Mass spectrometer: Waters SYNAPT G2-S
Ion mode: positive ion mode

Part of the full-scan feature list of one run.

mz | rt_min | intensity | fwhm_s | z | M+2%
517.164 | 11.73 | 6.0e2 | 4 | - | -
539.769 | 11.73 | 4.2e2 | 3 | - | -
444.172 | 11.73 | 8.4e2 | 8 | - | -
515.214 | 11.73 | 4.5e2 | 2 | - | -
246.075 | 11.74 | 4.4e2 | 5 | - | -
510.249 | 11.74 | 5.3e2 | 2 | - | -
434.190 | 11.74 | 4.4e2 | 11 | - | -
505.221 | 11.74 | 4.3e2 | 6 | - | -
981.262 | 11.74 | 6.4e2 | 4 | - | -
159.045 | 11.74 | 4.9e2 | 3 | - | -
416.151 | 11.75 | 7.7e2 | 4 | 1 | -
674.303 | 11.75 | 7.5e2 | 9 | - | -
746.343 | 11.75 | 6.8e2 | 3 | - | -
560.231 | 11.75 | 5.8e2 | 3 | - | -
486.181 | 11.75 | 5.6e2 | 5 | - | -
524.219 | 11.75 | 4.8e2 | 3 | - | -
352.210 | 11.75 | 4.6e2 | 4 | - | -
701.304 | 11.75 | 4.1e2 | 5 | - | -
295.124 | 11.75 | 4.5e2 | 8 | - | -
471.173 | 11.76 | 5.6e2 | 5 | - | -
364.135 | 11.76 | 5.4e2 | 5 | - | -
275.092 | 11.76 | 5.1e2 | 2 | - | -
485.205 | 11.76 | 4.3e2 | 2 | - | -
588.200 | 11.76 | 5.9e2 | 8 | - | -
230.245 | 11.76 | 4.1e2 | 3 | - | -
391.147 | 11.76 | 7.6e2 | 7 | - | -
835.222 | 11.76 | 6.4e2 | 3 | - | -
515.208 | 11.76 | 4.4e2 | 4 | - | -
646.317 | 11.76 | 4.2e2 | 5 | - | -
462.183 | 11.77 | 7.3e2 | 2 | - | -
501.194 | 11.77 | 6.0e2 | 4 | - | -
533.235 | 11.77 | 4.8e2 | 4 | - | -
480.208 | 11.77 | 5.6e2 | 4 | - | -
573.228 | 11.77 | 4.7e2 | 3 | - | -
452.202 | 11.77 | 4.2e2 | 6 | - | -
517.165 | 11.78 | 8.1e2 | 3 | - | -
572.226 | 11.79 | 7.6e2 | 11 | - | -
375.091 | 11.79 | 5.1e2 | 5 | - | -
374.139 | 11.80 | 5.2e2 | 3 | - | -
909.244 | 11.81 | 4.2e2 | 8 | - | -
346.307 | 11.81 | 7.2e2 | 3 | 1 | -
409.177 | 11.81 | 5.2e2 | 3 | - | -
491.206 | 11.81 | 4.7e2 | 6 | - | -
319.127 | 11.81 | 7.1e2 | 8 | - | -
907.236 | 11.81 | 6.2e2 | 3 | - | -
617.038 | 11.82 | 7.0e2 | 3 | - | -
391.150 | 11.82 | 4.7e2 | 3 | - | -
422.187 | 11.82 | 7.0e2 | 13 | - | -
752.229 | 11.82 | 5.0e2 | 3 | - | -
356.110 | 11.82 | 5.2e2 | 10 | - | -
111.090 | 11.85 | 6.7e2 | 3 | - | -
324.143 | 11.86 | 8.1e2 | 8 | - | -
433.173 | 11.86 | 4.1e2 | 1 | - | -
59.060 | 11.86 | 8.1e2 | 5 | - | -
164.918 | 11.86 | 4.3e2 | 6 | - | -
510.249 | 11.86 | 4.3e2 | 6 | - | -
343.289 | 11.86 | 4.2e2 | 4 | - | -
214.251 | 11.87 | 5.3e2 | 2 | - | -
493.223 | 11.88 | 6.7e2 | 7 | 1 | -
374.141 | 11.88 | 4.4e2 | 4 | - | -
467.225 | 11.88 | 4.3e2 | 3 | - | -
686.189 | 11.88 | 7.5e2 | 2 | - | -
833.212 | 11.88 | 5.5e2 | 3 | - | -
537.260 | 11.88 | 5.4e2 | 9 | - | -
564.260 | 11.89 | 4.8e2 | 15 | - | -
480.211 | 11.89 | 5.7e2 | 3 | - | -
364.137 | 11.89 | 4.8e2 | 9 | - | -
701.302 | 11.89 | 4.3e2 | 7 | - | -
320.111 | 11.89 | 4.9e2 | 11 | - | -
761.205 | 11.90 | 6.3e2 | 7 | - | -
361.137 | 11.90 | 4.4e2 | 4 | - | -
515.212 | 11.91 | 4.7e2 | 3 | - | -
400.137 | 11.91 | 5.0e2 | 2 | 1 | -
835.225 | 11.92 | 4.4e2 | 5 | - | -
149.026 | 11.92 | 6.0e2 | 3 | - | -
434.191 | 11.92 | 5.7e2 | 5 | - | -
462.194 | 11.92 | 5.3e2 | 2 | - | -
557.222 | 11.92 | 4.7e2 | 6 | - | -
329.104 | 11.93 | 5.0e2 | 3 | - | -
156.959 | 11.93 | 4.9e2 | 5 | - | -
556.236 | 11.93 | 4.4e2 | 4 | - | -
324.139 | 11.93 | 4.3e2 | 3 | - | -
391.147 | 11.94 | 7.0e2 | 19 | - | -
400.135 | 11.94 | 5.6e2 | 9 | - | -
252.119 | 11.94 | 4.9e2 | 6 | - | -
533.216 | 11.94 | 5.1e2 | 4 | - | -
452.200 | 11.94 | 4.6e2 | 3 | - | -
686.195 | 11.95 | 6.0e2 | 7 | - | -
685.197 | 11.95 | 5.9e2 | 2 | - | -
615.198 | 11.95 | 5.2e2 | 5 | - | -
588.198 | 11.95 | 7.5e2 | 13 | - | -
610.172 | 11.95 | 7.5e2 | 3 | - | -
550.248 | 11.95 | 7.1e2 | 4 | - | -
462.186 | 11.95 | 5.2e2 | 3 | - | -
560.231 | 11.95 | 5.2e2 | 5 | - | -
439.212 | 11.95 | 4.3e2 | 8 | - | -
275.098 | 11.95 | 4.1e2 | 3 | - | -
687.185 | 11.96 | 4.3e2 | 3 | - | -
453.182 | 11.96 | 4.3e2 | 7 | - | -
359.118 | 11.97 | 7.9e2 | 11 | - | -
518.166 | 11.97 | 6.0e2 | 2 | - | -
258.275 | 11.98 | 6.1e2 | 8 | - | -
324.150 | 11.98 | 6.0e2 | 2 | - | -
486.183 | 11.98 | 5.4e2 | 3 | - | -
835.226 | 11.98 | 5.2e2 | 5 | - | -
630.266 | 11.98 | 7.4e2 | 9 | - | -
280.092 | 11.98 | 6.7e2 | 1 | - | -
284.321 | 11.98 | 5.3e2 | 2 | - | -
152.068 | 11.98 | 5.4e2 | 1 | - | -
576.262 | 11.98 | 4.8e2 | 5 | - | -
409.177 | 11.99 | 4.5e2 | 3 | - | -
230.244 | 11.99 | 4.4e2 | 6 | - | -
621.283 | 11.99 | 5.2e2 | 1 | - | -
833.217 | 11.99 | 5.2e2 | 1 | - | -
471.171 | 11.99 | 5.0e2 | 3 | - | -
524.217 | 12.00 | 6.4e2 | 2 | - | -
533.233 | 12.00 | 5.7e2 | 1 | - | -
433.155 | 12.00 | 4.6e2 | 12 | - | -
603.271 | 12.00 | 7.5e2 | 4 | - | -
631.266 | 12.00 | 4.6e2 | 2 | - | -
502.196 | 12.00 | 4.2e2 | 4 | - | -
187.141 | 12.01 | 5.0e2 | 4 | - | -
505.227 | 12.02 | 5.5e2 | 8 | - | -
368.172 | 12.02 | 4.7e2 | 1 | - | -
670.261 | 12.02 | 4.1e2 | 12 | - | -
304.080 | 12.02 | 4.6e2 | 6 | - | -
686.235 | 12.02 | 4.3e2 | 2 | - | -
326.373 | 12.03 | 6.1e2 | 2 | - | -
374.336 | 12.03 | 5.8e2 | 2 | - | -
270.140 | 12.03 | 4.9e2 | 10 | - | -
615.195 | 12.03 | 4.8e2 | 4 | - | -
163.039 | 12.03 | 4.6e2 | 3 | - | -
435.177 | 12.03 | 6.7e2 | 2 | - | -
761.213 | 12.03 | 4.2e2 | 4 | - | -
616.248 | 12.03 | 4.1e2 | 2 | - | -
349.324 | 12.05 | 5.4e2 | 5 | - | -
572.216 | 12.05 | 5.1e2 | 3 | - | -
275.090 | 12.05 | 4.6e2 | 5 | - | -
417.163 | 12.06 | 7.3e2 | 11 | 1 | -
714.295 | 12.06 | 4.9e2 | 4 | - | -
564.260 | 12.06 | 4.7e2 | 6 | - | -
556.238 | 12.06 | 4.2e2 | 3 | - | -
659.232 | 12.06 | 4.8e2 | 8 | - | -
686.195 | 12.06 | 4.4e2 | 3 | - | -
375.092 | 12.07 | 8.4e2 | 16 | - | -
643.256 | 12.07 | 5.3e2 | 5 | - | -
573.227 | 12.07 | 4.7e2 | 5 | - | -
241.268 | 12.07 | 4.5e2 | 6 | - | -
152.069 | 12.07 | 6.0e2 | 3 | - | -
307.124 | 12.07 | 7.0e2 | 13 | - | -
684.200 | 12.07 | 5.1e2 | 3 | - | -
489.188 | 12.07 | 4.4e2 | 7 | - | -
485.197 | 12.08 | 5.8e2 | 4 | - | -
405.163 | 12.08 | 4.6e2 | 5 | - | -
908.238 | 12.08 | 7.6e2 | 4 | - | -
550.251 | 12.08 | 5.1e2 | 4 | - | -
329.098 | 12.11 | 4.5e2 | 8 | - | -
453.182 | 12.11 | 5.2e2 | 5 | - | -
559.240 | 12.11 | 4.2e2 | 3 | - | -
416.147 | 12.12 | 4.5e2 | 6 | - | -
307.119 | 12.12 | 4.3e2 | 3 | - | -
405.159 | 12.13 | 4.4e2 | 5 | - | -
714.302 | 12.13 | 4.2e2 | 4 | - | -
432.176 | 12.14 | 7.7e2 | 1 | - | -
659.240 | 12.14 | 5.4e2 | 3 | - | -
158.948 | 12.14 | 4.7e2 | 2 | - | -
505.225 | 12.15 | 4.5e2 | 9 | - | -
761.206 | 12.15 | 5.0e2 | 22 | - | -
760.200 | 12.15 | 6.3e2 | 2 | - | -
772.340 | 12.15 | 5.5e2 | 2 | - | -
533.234 | 12.15 | 4.5e2 | 8 | - | -
506.213 | 12.15 | 4.5e2 | 1 | - | -
489.200 | 12.16 | 5.2e2 | 2 | - | -
304.079 | 12.16 | 4.7e2 | 3 | - | -
409.173 | 12.16 | 6.6e2 | 10 | - | -
556.239 | 12.16 | 5.9e2 | 6 | - | -
296.289 | 12.16 | 4.6e2 | 11 | - | -
364.135 | 12.16 | 4.7e2 | 24 | - | -
701.304 | 12.17 | 6.2e2 | 3 | 1 | -
843.376 | 12.17 | 4.4e2 | 3 | - | -
506.207 | 12.17 | 7.4e2 | 6 | - | -
714.302 | 12.17 | 5.2e2 | 2 | - | -
906.241 | 12.18 | 6.3e2 | 11 | - | -
480.212 | 12.18 | 6.1e2 | 6 | - | -
452.198 | 12.18 | 5.0e2 | 8 | - | -
659.234 | 12.18 | 5.3e2 | 4 | - | -
268.295 | 12.18 | 5.2e2 | 16 | - | -
466.230 | 12.18 | 4.3e2 | 2 | - | -
275.090 | 12.20 | 5.2e2 | 9 | - | -
485.208 | 12.20 | 4.2e2 | 1 | - | -
418.145 | 12.20 | 4.1e2 | 11 | - | -
751.209 | 12.20 | 4.8e2 | 2 | - | -
324.139 | 12.20 | 4.4e2 | 3 | - | -
214.250 | 12.20 | 7.6e2 | 2 | - | -
374.139 | 12.20 | 4.7e2 | 3 | - | -
595.256 | 12.21 | 4.5e2 | 3 | - | -
277.112 | 12.21 | 4.4e2 | 4 | - | -
599.226 | 12.21 | 4.4e2 | 15 | - | -
416.148 | 12.22 | 4.5e2 | 8 | - | -
577.251 | 12.22 | 5.5e2 | 2 | - | -
